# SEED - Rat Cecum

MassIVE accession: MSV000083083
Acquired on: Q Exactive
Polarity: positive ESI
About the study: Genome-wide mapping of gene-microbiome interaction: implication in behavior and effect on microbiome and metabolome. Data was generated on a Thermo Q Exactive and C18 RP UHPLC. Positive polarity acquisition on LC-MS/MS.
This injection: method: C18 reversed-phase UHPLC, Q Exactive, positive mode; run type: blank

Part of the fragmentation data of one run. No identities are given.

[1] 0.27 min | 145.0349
59.9410 = 33
71.8786 = 18
72.9374 = 38
74.0968 = 28
82.1072 = 17
82.9947 = 17
84.9597 = 125
85.9881 = 21
97.0074 = 40
118.9671 = 97
120.9647 = 38
121.9661 = 156
122.0190 = 999
122.9641 = 28
126.9549 = 22
133.9647 = 29

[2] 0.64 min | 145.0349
84.9596 = 164
97.0075 = 59
104.0083 = 16
111.9674 = 13
118.9671 = 20
121.9662 = 113
122.0190 = 999
145.0345 = 19

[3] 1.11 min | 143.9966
56.9653 = 14
57.9047 = 12
60.9868 = 11
71.9521 = 19
78.9971 = 21
83.9300 = 15
84.9597 = 999
97.0077 = 92
97.9917 = 13
102.0130 = 26
102.9702 = 171
104.0080 = 23
111.0788 = 13
116.0016 = 14
120.0235 = 231
120.9807 = 21
121.9662 = 78
122.0191 = 570
126.8674 = 13

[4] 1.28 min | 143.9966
56.9653 = 20
84.9597 = 999
97.0077 = 56
97.9916 = 18
102.9702 = 180
116.0019 = 56
120.0233 = 170
120.9810 = 29
121.9661 = 71
122.0191 = 458
134.0122 = 21

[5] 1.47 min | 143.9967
55.9050 = 13
56.9649 = 16
76.9834 = 17
78.9971 = 23
84.9597 = 999
97.0074 = 79
102.9701 = 132
120.0235 = 217
120.9805 = 28
121.9661 = 86
122.0190 = 594

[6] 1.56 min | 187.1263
76.0803 = 61
83.0857 = 151
88.0217 = 999
142.0688 = 72
187.1244 = 712

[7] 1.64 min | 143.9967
71.9304 = 11
71.9521 = 14
78.9973 = 13
84.9597 = 999
97.0076 = 71
102.0129 = 16
102.9702 = 175
111.0871 = 10
116.0016 = 42
120.0236 = 176
120.9809 = 58
121.9659 = 58
122.0192 = 353
134.0121 = 18

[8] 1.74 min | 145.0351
74.0968 = 17
78.9971 = 21
84.9598 = 237
97.0077 = 89
98.9866 = 15
102.9702 = 31
104.0086 = 22
121.9659 = 128
122.0192 = 999
145.0353 = 23

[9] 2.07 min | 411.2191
211.9355 = 22
243.1387 = 24
348.4008 = 28
393.2045 = 136
411.2175 = 999

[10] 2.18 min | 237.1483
57.0338 = 45
57.0703 = 223
67.0546 = 141
69.0701 = 47
71.0494 = 46
81.0699 = 185
83.0492 = 104
93.0698 = 125
95.0491 = 81
95.0855 = 260
97.0646 = 115
107.0855 = 158
109.0648 = 201
109.1010 = 213
111.0801 = 87
119.0852 = 107
121.1011 = 154
123.0799 = 112
123.1163 = 79
133.1006 = 94
135.0807 = 140
135.1167 = 115
137.0957 = 172
159.1167 = 45
163.0753 = 142
173.1321 = 131
177.1272 = 113
179.1057 = 102
191.1428 = 879
192.1458 = 88
193.1584 = 192
201.1266 = 113
201.1631 = 45
219.1379 = 296
219.1738 = 90
237.1468 = 999

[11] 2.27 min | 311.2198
55.0547 = 72
67.0545 = 144
69.0701 = 99
71.0492 = 85
79.0542 = 96
81.0699 = 220
83.0855 = 111
91.0540 = 99
93.0697 = 142
95.0158 = 97
95.0490 = 165
95.0854 = 229
97.0647 = 100
99.0802 = 70
105.0696 = 87
107.0854 = 137
109.1011 = 128
111.0438 = 73
119.0854 = 148
121.1011 = 128
123.0804 = 152
127.0750 = 92
131.0854 = 74
133.1010 = 83
135.1167 = 88
137.0953 = 100
139.1116 = 69
141.0908 = 114
145.1006 = 77
147.1164 = 77
149.0957 = 78
159.1164 = 72
163.1115 = 71
275.2003 = 286
293.2100 = 278
311.2179 = 999

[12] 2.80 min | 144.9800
62.9294 = 192
103.9554 = 137
121.9660 = 999
122.9695 = 15
144.9819 = 48

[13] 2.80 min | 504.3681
57.0703 = 45
123.0076 = 11
141.0182 = 33
149.1336 = 10
179.0699 = 39
197.0806 = 444
198.0840 = 10
233.1526 = 18
273.1116 = 56
287.1637 = 38
301.1791 = 131
302.1828 = 16
329.1341 = 14
329.1742 = 358
330.1766 = 34
385.2369 = 999
386.2402 = 159
403.2042 = 10
504.3730 = 17

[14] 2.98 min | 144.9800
62.9294 = 191
103.9555 = 143
121.9660 = 999
122.9697 = 14
144.9819 = 48

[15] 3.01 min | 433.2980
57.0704 = 42
71.0857 = 30
81.0700 = 45
83.0852 = 42
95.0852 = 36
97.1009 = 54
121.1009 = 35
145.8754 = 31
173.0109 = 38
197.0117 = 72
198.9909 = 138
213.0063 = 202
214.9856 = 318
229.0010 = 999
230.0014 = 78
230.9796 = 54
232.9972 = 72
247.0118 = 148
248.9913 = 65
267.0895 = 64
281.1055 = 57
283.0849 = 68
433.3018 = 307

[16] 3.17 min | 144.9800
62.9294 = 187
103.9555 = 141
121.9660 = 999
122.9703 = 13
131.9615 = 12
144.9820 = 42

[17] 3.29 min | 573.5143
51.0151 = 54
158.1021 = 68
236.2678 = 86
236.9149 = 76
278.2480 = 280
281.2963 = 304
282.2783 = 999
283.2822 = 97
299.3052 = 139
317.2768 = 144
318.2613 = 454
335.2872 = 296
518.1099 = 77

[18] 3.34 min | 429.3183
79.9411 = 34
91.0572 = 148
167.0552 = 58
171.0141 = 160
211.9884 = 41
307.9389 = 42
359.0268 = 71
429.3183 = 999

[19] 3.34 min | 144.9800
62.9294 = 189
103.9554 = 141
121.9660 = 999
122.9707 = 12
144.9819 = 46

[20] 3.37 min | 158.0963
81.0168 = 24
83.0362 = 26
102.0912 = 158
117.9596 = 65
135.9706 = 28
158.0963 = 999

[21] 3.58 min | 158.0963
76.9330 = 30
81.8864 = 26
89.0989 = 27
93.8570 = 25
102.0912 = 142
105.9273 = 29
115.9636 = 33
117.9592 = 63
158.0962 = 999

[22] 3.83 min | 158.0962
96.0975 = 29
102.0915 = 61
115.9642 = 34
117.9592 = 106
158.0962 = 999

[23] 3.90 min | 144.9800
62.9293 = 174
103.9553 = 120
120.9645 = 14
121.9659 = 999
122.9706 = 15
144.9819 = 46

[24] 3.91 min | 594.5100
57.0702 = 72
68.0602 = 55
91.8677 = 60
110.8990 = 69
123.8923 = 61
151.0768 = 68
181.0492 = 93
188.9737 = 67
209.1168 = 999
237.1121 = 924
289.9430 = 72
293.1734 = 151
309.3250 = 144
310.3067 = 595
311.3125 = 249
327.3345 = 123

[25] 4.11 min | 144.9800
62.9293 = 173
103.9553 = 129
120.9646 = 26
121.9659 = 999
144.9821 = 34

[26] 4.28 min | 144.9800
62.9294 = 171
103.9554 = 130
120.9647 = 23
121.9659 = 999
144.9818 = 47

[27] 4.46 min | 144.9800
62.9294 = 165
103.9555 = 121
120.9645 = 26
121.9660 = 999
122.9636 = 15
144.9819 = 46

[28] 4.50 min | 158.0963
87.8738 = 43
102.0916 = 79
115.9643 = 158
117.9598 = 154
158.0964 = 999

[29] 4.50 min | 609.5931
73.9513 = 35
111.9943 = 36
282.2794 = 45
307.3083 = 258
308.2934 = 916
309.2968 = 119
309.3263 = 311
310.3083 = 999
311.3129 = 184
325.3224 = 312
327.3368 = 199
351.4205 = 37
404.2653 = 45
465.9453 = 45
591.5814 = 181

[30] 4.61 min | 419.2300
57.0703 = 167
130.1474 = 60
251.0464 = 999
307.1086 = 653
363.1732 = 495

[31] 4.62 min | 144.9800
62.9293 = 197
103.9554 = 135
120.9646 = 27
121.9659 = 999
122.9633 = 10
144.9818 = 39

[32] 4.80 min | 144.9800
62.9294 = 198
103.9554 = 158
120.9646 = 33
121.9659 = 999
122.9636 = 14
144.9821 = 48

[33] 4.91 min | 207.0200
58.0708 = 19
92.9420 = 23
115.9638 = 999
116.0531 = 25
116.9712 = 32
133.0438 = 25
133.9741 = 288
165.9906 = 28
177.0946 = 25
184.0016 = 99

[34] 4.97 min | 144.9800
62.9293 = 189
80.9396 = 11
103.9554 = 130
120.9648 = 18
121.9659 = 999
122.9695 = 14
144.9819 = 56

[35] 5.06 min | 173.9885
67.0518 = 455
118.9677 = 711
132.0807 = 999

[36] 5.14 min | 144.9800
62.9293 = 198
103.9554 = 132
120.9647 = 12
121.9659 = 999
144.9818 = 46

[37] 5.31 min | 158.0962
90.9765 = 354
102.0916 = 165
117.9595 = 75
125.9298 = 32
158.0962 = 999

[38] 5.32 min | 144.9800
62.9293 = 178
103.9554 = 140
120.9647 = 13
121.9659 = 999
144.9819 = 49

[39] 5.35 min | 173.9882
84.9760 = 456
132.0806 = 999

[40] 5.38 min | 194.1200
58.0655 = 77
62.0209 = 32
87.9770 = 181
124.0871 = 46
126.0767 = 35
135.0438 = 663
152.1174 = 37
194.1168 = 999
